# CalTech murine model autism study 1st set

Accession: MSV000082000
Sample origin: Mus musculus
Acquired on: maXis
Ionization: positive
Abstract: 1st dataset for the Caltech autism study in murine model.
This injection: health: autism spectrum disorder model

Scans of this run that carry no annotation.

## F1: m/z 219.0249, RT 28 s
85.0267	90
86.0300	27
86.0937	38
98.9727	59
101.0258	22
116.9862	62
134.9988	26
146.9740	20
147.1214	21
158.9967	100
159.0647	53
174.9865	36
177.0063	97
195.0193	26
201.0356	21
203.0865	20
209.0531	20
219.0281	97

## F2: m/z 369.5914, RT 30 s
84.0415	15
86.1018	12
119.0074	11
130.0467	29
131.0491	12
132.1024	48
136.0615	63
154.9439	20
158.0394	26
175.9638	14
177.0209	11
183.0672	11
200.0453	16
207.0230	17
216.9991	11
253.0052	12
307.0849	100
355.0734	11

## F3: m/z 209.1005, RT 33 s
79.0196	9
85.0251	8
86.0303	9
86.0959	29
97.0283	7
117.0558	7
130.0475	11
132.1031	100
136.9514	7
145.0497	15
146.0321	6
146.0614	5
148.0986	7
150.9855	7
163.0502	11
163.9575	8
171.9575	6
193.0321	7

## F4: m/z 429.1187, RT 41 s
102.0523	4
113.0324	8
123.0537	6
130.0504	22
136.0596	8
145.0133	4
177.0236	4
185.0337	5
194.0961	4
224.0576	3
231.0444	10
265.0295	4
307.0833	100
308.0887	20
309.0868	4
326.0583	8
353.0195	4
355.0692	4

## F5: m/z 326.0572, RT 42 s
84.0446	14
85.0309	10
136.0616	14
178.0373	10
195.0668	12
199.0716	10
204.9759	10
211.0366	12
218.0161	9
225.9861	12
229.0461	17
236.9989	14
257.0826	28
277.9961	12
305.0289	11
317.0556	11
324.1093	20
326.0573	100

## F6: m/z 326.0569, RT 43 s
136.0620	6
145.0543	9
181.0628	8
183.0042	7
185.0358	5
211.0678	11
229.0535	6
231.0468	4
257.0764	13
265.0475	4
268.1006	5
272.0319	7
279.0374	4
288.0676	11
289.0022	6
289.0573	7
317.0497	11
326.0570	100

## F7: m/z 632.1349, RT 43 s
177.0325	19
179.0470	10
185.0408	16
193.0279	10
224.0513	9
231.0427	57
235.0175	16
237.0236	9
257.0755	8
318.0396	8
344.0204	9
362.0328	22
378.0125	15
396.0223	14
484.1155	18
613.1622	100
614.1628	16
615.1719	27

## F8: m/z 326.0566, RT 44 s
84.0460	7
85.0295	3
130.0515	5
136.0395	4
137.0449	4
155.9812	3
181.0584	3
193.0298	4
201.0174	3
235.0074	3
255.0208	3
262.0328	4
268.1018	4
272.0282	3
313.0548	3
317.0507	5
318.0487	4
326.0580	100

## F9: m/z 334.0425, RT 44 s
84.0433	22
123.0546	15
130.0479	25
136.0594	12
153.0666	12
187.9386	8
208.0410	7
231.0397	10
242.9901	7
245.0565	6
258.9864	10
270.9909	8
288.0645	6
297.0283	11
307.0808	20
308.0932	6
325.0366	8
334.0435	100

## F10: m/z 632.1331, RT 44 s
131.0461	9
177.0352	10
185.0372	9
216.9971	6
231.0454	29
235.0209	11
312.0501	14
344.0186	13
347.0335	6
355.0727	29
362.0329	7
484.1210	13
506.0997	7
538.1215	10
613.1619	100
614.1614	25
615.1595	21
616.1486	7

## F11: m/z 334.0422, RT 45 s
76.0409	11
84.0426	19
123.0510	13
130.0480	32
131.0470	12
136.0537	11
142.0486	10
157.9679	8
161.0156	8
178.0383	7
220.0111	9
231.0429	20
258.9840	13
272.0157	8
274.0748	9
303.0274	19
307.0857	15
334.0429	100

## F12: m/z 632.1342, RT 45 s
177.0322	26
231.0424	39
235.0177	19
265.0270	10
278.0759	10
288.0663	12
312.0424	10
344.0221	26
355.0711	14
362.0329	24
461.0801	11
484.1174	26
485.1165	11
506.0939	22
507.0994	12
538.1146	11
613.1581	100
614.1610	12

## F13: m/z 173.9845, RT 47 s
84.9601	8
95.0848	9
96.0427	8
110.9783	8
116.9720	8
130.9683	11
131.9155	9
132.9588	63
142.9516	65
150.9692	28
151.9718	15
155.0022	9
155.9716	100
156.9507	10
156.9750	12
158.0769	10
165.0112	14
173.9828	84

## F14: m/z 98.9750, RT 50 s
98.8350	5
98.9744	100
99.0377	6

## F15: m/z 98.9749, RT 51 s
80.9742	5
87.5264	6
96.5246	9
98.9747	100

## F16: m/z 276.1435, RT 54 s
76.0410	5
85.0283	10
98.9760	5
114.9833	5
132.9603	7
143.9757	5
149.9424	5
155.9713	7
158.9971	10
163.0601	7
173.9880	6
174.9735	5
192.9787	12
193.9803	6
199.0777	7
219.0284	6
237.0270	5
276.1440	100

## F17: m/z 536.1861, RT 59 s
119.0366	6
136.0611	90
137.0448	80
138.8715	4
192.9798	7
209.0976	4
220.9598	5
225.0072	4
256.8745	6
268.1037	100
269.0955	22
270.1006	9
310.9381	4
311.9731	6
381.0110	5
427.4599	5
467.6724	4
480.0599	7

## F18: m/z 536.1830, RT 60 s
133.0508	6
136.0611	54
137.0454	69
138.0472	8
221.0043	3
268.1032	100
269.0579	6
269.1022	9
396.0322	3

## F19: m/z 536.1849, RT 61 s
136.0620	75
137.0461	57
138.0474	7
141.9629	3
268.1027	100
269.0904	22
270.0905	5
399.9842	3

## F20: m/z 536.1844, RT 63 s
136.0619	64
137.0450	79
138.0475	5
268.1048	100
269.0851	18
329.0833	3

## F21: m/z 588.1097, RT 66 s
97.0318	4
136.0603	100
137.0637	8
154.9453	5
232.0783	4
239.9938	4
292.0843	4
330.0574	5
333.1849	4
336.9263	5
348.0717	15
349.0660	4
423.0739	5
428.0385	24
429.0445	4
524.0630	14
542.0767	13
588.1138	68

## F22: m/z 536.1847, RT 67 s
133.0510	3
136.0614	50
137.0451	86
138.0461	6
268.1036	100
269.0874	26
270.1119	3

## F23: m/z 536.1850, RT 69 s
136.0617	51
137.0451	79
138.0473	4
268.1039	100
269.0878	12

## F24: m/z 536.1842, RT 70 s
136.0598	60
137.0450	49
268.1022	100
269.0886	18

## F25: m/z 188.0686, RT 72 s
87.9037	8
97.9717	13
98.9750	63
116.9833	7
124.0243	11
126.0303	12
128.9369	7
132.1031	31
142.0147	7
143.0047	24
143.1175	21
144.9846	9
146.9973	16
161.0127	17
171.1120	8
172.1020	9
173.0146	7
188.0676	100

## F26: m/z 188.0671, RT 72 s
98.9736	65
111.0861	15
116.9827	22
122.9978	11
132.0983	10
132.9719	15
134.9953	11
141.9555	9
142.9997	22
143.1160	46
144.0023	10
145.9533	12
160.1671	15
161.0105	15
171.0102	9
171.0762	12
174.9717	10
188.0665	100

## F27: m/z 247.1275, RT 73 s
98.9762	39
118.0845	15
132.9571	11
136.0611	100
140.0028	22
144.9806	13
158.9741	27
158.9936	49
160.9741	11
177.0099	18
184.0965	28
189.0057	19
195.0168	28
204.9782	22
205.9560	14
207.0186	16
230.0991	21
247.1289	67

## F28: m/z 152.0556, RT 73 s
89.0635	8
98.0188	11
132.9584	24
135.0294	5
136.0296	6
142.9521	5
152.0539	100

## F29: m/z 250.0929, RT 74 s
85.0289	3
119.0354	5
128.9866	3
136.0606	94
137.0703	5
143.0031	5
155.9741	5
160.9879	4
162.0705	3
165.0081	5
189.0085	14
207.0208	20
208.9786	4
210.0349	4
234.1837	3
250.0946	100

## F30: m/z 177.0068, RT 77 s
98.9746	100
99.9787	15
115.9666	11
116.9840	16
118.9392	12
121.9946	12
134.9985	14
142.0930	11
144.0090	13
146.9668	13
148.9782	15
149.0103	11
151.0299	12
156.0365	9
157.9750	9
158.1968	15
158.9965	80
177.0057	72

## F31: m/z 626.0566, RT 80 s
136.0601	12
136.9314	5
154.9359	10
216.8926	8
234.9095	7
252.9334	5
286.9891	5
296.9984	5
324.9340	8
386.0088	5
394.9787	7
404.0303	14
422.0312	14
446.0122	5
483.9949	13
538.5423	5
623.0309	5
626.0584	100

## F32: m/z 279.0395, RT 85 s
98.9739	100
116.9840	24
159.0005	46
172.0698	21
177.0111	48
188.0252	15
191.0043	16
191.0455	16
195.0106	20
202.9633	15
207.0153	24
208.0225	16
214.1114	19
219.0231	34
235.0471	15
237.0257	21
257.0029	17
277.2096	18

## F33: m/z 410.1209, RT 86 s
76.0357	14
88.9003	12
116.0093	14
120.0469	17
132.0102	26
156.0710	13
162.0257	20
189.0354	39
191.0462	24
235.0400	22
236.0472	13
243.0480	13
263.0663	15
281.0818	33
349.0544	14
361.0024	14
365.0917	14
410.1208	100

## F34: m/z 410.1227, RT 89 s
130.0507	17
145.0970	12
171.0214	24
186.0263	17
189.0323	45
217.0342	14
222.9142	12
234.9707	12
235.0359	54
268.0395	15
281.0956	13
308.0888	17
326.0418	12
335.0936	12
364.0823	19
368.1846	12
371.0192	11
410.1223	100

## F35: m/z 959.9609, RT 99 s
153.0338	10
250.0871	11
325.0563	13
530.9379	10
555.9297	9
630.4354	9
639.9145	15
663.0390	10
755.9944	12
799.8062	11
825.8861	11
840.7248	12
850.5125	18
888.0613	10
922.0364	14
944.8598	11
957.9947	20
959.9649	100

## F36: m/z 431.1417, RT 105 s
119.0174	10
136.0624	12
137.0447	100
138.0507	12
258.9045	6
264.7992	7
280.0474	6
292.9731	7
302.9794	10
305.0439	6
308.9117	6
309.0800	8
335.9421	7
341.9134	7
385.2122	8
387.0410	7
393.4733	8
429.0076	12

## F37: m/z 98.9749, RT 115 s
98.9499	3
98.9748	100

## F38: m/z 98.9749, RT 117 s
97.9771	5
98.0593	5
98.9756	100

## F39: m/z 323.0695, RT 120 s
80.0448	12
84.0431	51
130.0479	100
170.0290	19
179.0487	11
202.9231	12
203.0313	11
203.0572	11
207.0187	14
209.0393	15
210.0092	11
245.0607	13
257.0760	10
259.0508	12
281.0905	14
290.0688	11
292.0514	18
308.0872	15

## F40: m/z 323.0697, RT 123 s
84.0406	33
109.0517	19
116.9654	20
130.0496	100
131.0484	25
139.9647	15
177.0349	21
179.0491	30
182.9926	15
192.9669	13
193.0228	13
243.0463	14
260.0382	13
262.9586	14
266.9915	17
268.9908	15
308.0824	20
323.0721	70

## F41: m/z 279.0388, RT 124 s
98.9727	34
116.9973	12
128.9836	21
145.0204	11
150.9677	14
158.9958	26
161.0173	13
174.9718	11
177.0074	100
178.0059	19
189.0088	12
195.0208	38
219.0122	19
222.8631	13
234.9890	21
237.0272	36
250.0779	16
259.9335	14

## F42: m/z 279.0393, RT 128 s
98.9709	23
116.0689	14
120.0785	16
134.0554	15
135.0699	21
149.0226	30
158.9958	73
160.0049	17
177.0083	100
189.0063	33
193.9755	17
195.0169	72
208.0377	16
212.9303	15
213.0817	13
225.0308	15
237.0300	34
240.0354	14

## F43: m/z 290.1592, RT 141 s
98.9739	15
129.0518	15
141.0039	16
146.9715	9
178.9825	14
189.0106	11
200.9359	12
201.0133	9
207.0141	12
213.0805	14
231.0535	9
231.0837	15
236.9561	18
243.0597	9
247.0484	10
248.0794	11
283.0132	9
290.1582	100

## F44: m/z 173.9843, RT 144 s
84.9606	6
90.9497	7
111.9858	6
128.9837	11
132.0086	8
132.9563	62
133.9789	7
142.9550	13
150.0115	8
150.9708	16
154.9609	13
155.9738	100
156.9771	18
158.9382	7
160.9825	6
165.0091	20
168.9849	6
173.9824	63

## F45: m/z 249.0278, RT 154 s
98.9759	9
116.0742	10
132.9603	10
136.0628	36
149.1339	7
157.0128	11
159.0003	7
174.9882	7
179.0229	13
188.7942	10
188.9703	21
189.0047	60
190.0049	8
191.0196	10
196.9944	11
207.0194	100
222.9344	11
225.0301	13

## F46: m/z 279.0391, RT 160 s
94.0780	12
98.9708	29
116.9858	17
126.9755	10
158.9961	27
173.9659	13
177.0075	100
178.0122	11
187.0077	11
189.0050	27
195.0223	27
196.0255	15
203.0229	11
205.0657	10
206.9838	10
207.0189	27
219.0137	18
277.1339	16

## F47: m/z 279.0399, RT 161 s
98.9715	15
116.9844	27
128.9812	28
134.0569	13
138.0880	12
142.9533	15
146.9957	13
158.9985	69
177.0035	100
195.0038	16
195.0230	28
207.0197	52
214.0281	14
219.0285	13
219.9800	15
234.9901	14
236.9452	14
237.0334	19

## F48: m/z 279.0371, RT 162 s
98.9742	58
107.0864	11
116.9826	15
128.9711	10
134.9987	13
142.9536	10
158.9966	92
160.9902	11
177.0079	100
178.0118	10
189.0071	23
195.0147	43
207.0188	21
207.1153	10
219.0173	17
233.1292	13
248.9978	11
277.1910	16

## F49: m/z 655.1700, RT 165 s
130.0490	13
145.0584	10
172.0670	9
177.0339	9
179.0540	11
181.0565	8
211.0237	16
231.0482	15
235.0063	10
235.0211	13
235.0670	9
241.0735	10
256.0882	8
273.0933	9
336.8549	10
355.0879	13
582.1556	9
655.1760	100

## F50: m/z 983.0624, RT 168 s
188.0810	8
220.9667	6
228.0857	6
404.0333	10
503.1731	7
545.9508	5
559.0120	7
565.8310	5
580.9965	7
587.9826	5
732.0270	6
766.4000	5
790.0086	18
811.4874	5
847.7657	7
851.0734	6
922.0126	100
923.0122	19

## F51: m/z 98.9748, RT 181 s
95.5320	20
98.9745	100

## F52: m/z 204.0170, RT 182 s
104.0693	7
112.8801	9
131.9515	23
132.9562	8
135.0082	11
139.9938	17
142.9573	17
144.0737	8
145.0075	18
146.0585	18
147.0592	11
153.0572	12
158.9668	15
159.0091	13
163.0184	21
176.0501	7
181.9928	9
188.0708	100

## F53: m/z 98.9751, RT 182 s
77.9986	11
87.0029	9
98.9745	100

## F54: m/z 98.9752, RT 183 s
77.9988	12
86.0096	6
86.9491	5
87.0035	5
87.0224	5
87.1103	6
98.9752	100

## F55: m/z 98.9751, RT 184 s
77.9977	7
79.0196	6
87.0038	12
90.0061	3
96.0087	5
97.0157	8
98.9746	100

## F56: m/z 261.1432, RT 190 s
86.0974	29
98.9759	100
116.9828	48
123.0838	18
132.1042	49
134.9958	18
139.9996	36
157.9863	18
158.0121	21
158.9961	75
177.0092	78
179.0197	26
195.0134	30
198.1105	32
207.0128	20
221.0195	22
237.0285	44
247.0447	23

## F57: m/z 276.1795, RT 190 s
85.0282	100
87.0992	47
116.0639	48
120.0826	58
130.0666	53
132.9585	69
135.1239	53
144.1024	69
145.0546	79
155.9773	71
172.0751	60
177.0042	65
199.1424	44
203.1062	76
215.0107	48
215.9680	44
223.1511	55
231.1109	53

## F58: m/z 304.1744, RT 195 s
103.0403	12
130.0489	24
159.0139	17
162.1007	12
171.9818	15
173.9674	11
175.0114	11
177.0292	11
203.9674	19
212.9447	15
245.1080	24
255.9458	11
267.0249	11
268.1155	14
290.1520	13
295.1584	15
302.1565	25
304.1783	100

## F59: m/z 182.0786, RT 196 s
97.9681	55
98.9749	43
113.9594	19
116.9693	11
116.9852	10
128.9391	15
139.9973	16
140.9632	19
141.9559	100
149.0435	14
150.9566	17
158.0127	37
158.9819	13
159.0040	11
159.9694	66
165.0122	14
166.0672	15
182.0773	66

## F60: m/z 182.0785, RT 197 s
83.0474	11
97.9672	49
98.9727	11
113.9659	13
114.9412	10
115.9712	10
116.9826	20
125.9655	12
128.1035	11
139.9678	10
140.0017	27
140.9608	9
141.9578	100
150.9641	8
159.9666	31
165.0573	9
171.0437	10
182.0795	31

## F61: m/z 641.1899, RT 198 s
158.0769	9
177.0327	14
179.0482	8
185.0392	10
199.0696	5
205.0626	16
231.0455	66
245.0613	5
263.0562	6
308.0872	6
316.0941	6
383.1076	29
384.1096	7
512.1468	23
513.1420	5
538.1287	6
623.1791	5
641.1917	100

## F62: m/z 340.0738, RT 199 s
76.0403	27
108.9851	12
112.0355	12
129.1022	13
138.0609	13
162.0195	11
162.0560	24
166.0865	14
173.0466	12
174.0113	14
178.0122	14
248.0251	11
265.0544	17
295.6857	18
300.9034	11
308.0898	12
338.2101	11
340.0705	100

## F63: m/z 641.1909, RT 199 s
177.0331	5
179.0503	6
181.0630	4
199.0703	8
231.0432	27
232.0432	7
239.0554	5
273.1009	4
288.0663	4
383.1060	23
409.0708	4
437.1106	4
512.1517	13
513.1545	7
518.0578	4
538.1226	7
623.1738	4
641.1875	100

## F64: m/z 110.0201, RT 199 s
77.9987	82
87.0025	72
96.0084	45
99.0153	100

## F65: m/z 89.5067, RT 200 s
77.9971	12
82.9974	16
86.0265	12
87.0028	100

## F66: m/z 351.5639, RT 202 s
129.0609	90
130.0507	62
136.0640	72
166.0309	60
183.1145	59
205.0299	59
226.1186	59
226.9635	60
230.0240	67
233.0274	57
240.0558	76
257.0052	69
287.0505	71
289.0408	66
309.0770	86
320.0450	100
341.0379	72
344.1682	64

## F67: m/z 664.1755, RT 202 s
164.0266	4
175.0625	4
177.0310	9
184.0956	9
259.1130	9
261.1286	4
293.1017	8
320.0414	4
359.1127	4
437.1525	26
438.1609	4
453.3317	4
481.9474	3
535.1234	5
566.1964	26
567.1993	8
568.1941	3
664.1707	100

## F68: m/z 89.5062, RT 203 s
75.4968	11
77.9935	15
86.0051	19
87.0043	100

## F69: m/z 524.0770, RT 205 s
136.0608	100
137.0622	14
155.0814	9
184.0973	15
199.0744	12
315.0402	13
347.0149	9
348.0769	20
395.0228	10
402.3536	9
428.0303	36
429.0418	12
430.0312	13
459.5559	11
481.9575	32
499.9672	19
518.0437	10
524.0743	74

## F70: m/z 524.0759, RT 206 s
136.0610	100
180.0398	11
252.9827	11
287.9652	11
290.9529	11
293.0913	12
298.0964	16
348.0218	13
348.0638	32
398.0670	22
428.0301	29
446.9321	12
452.0692	12
452.9402	11
481.9502	16
498.5129	19
506.1843	15
524.0767	69

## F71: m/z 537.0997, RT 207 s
130.0476	9
136.0608	100
137.0641	8
159.0594	7
175.0510	7
177.0304	11
293.0969	7
306.0762	6
330.0671	8
335.0877	6
410.0214	10
428.0408	21
429.0429	6
437.1486	18
464.1311	13
508.0018	59
508.9964	5
537.1001	82

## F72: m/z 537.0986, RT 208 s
136.0614	100
142.0894	4
175.0516	6
177.0305	14
184.0988	4
243.0407	6
250.1009	4
261.1224	3
293.0964	6
341.0889	4
410.0201	5
428.0364	28
429.0393	6
437.1537	11
438.1550	4
464.1309	8
507.9995	43
537.0972	72

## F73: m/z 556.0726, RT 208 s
136.0607	100
137.0566	8
177.0319	6
181.0281	8
249.9509	6
312.0514	11
330.0603	9
411.0150	9
428.0374	8
429.0164	9
429.0477	8
491.5591	10
492.0572	9
502.0715	7
509.0197	6
547.0698	15
547.5570	6
556.0709	73

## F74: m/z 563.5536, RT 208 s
136.0614	100
214.1130	8
259.1125	7
306.0732	7
308.0887	7
312.0443	10
314.0362	11
330.0623	8
343.0138	8
411.0175	9
428.0374	53
429.0327	11
433.1118	7
444.3302	9
463.9409	14
508.0005	20
520.0342	15
563.5480	35
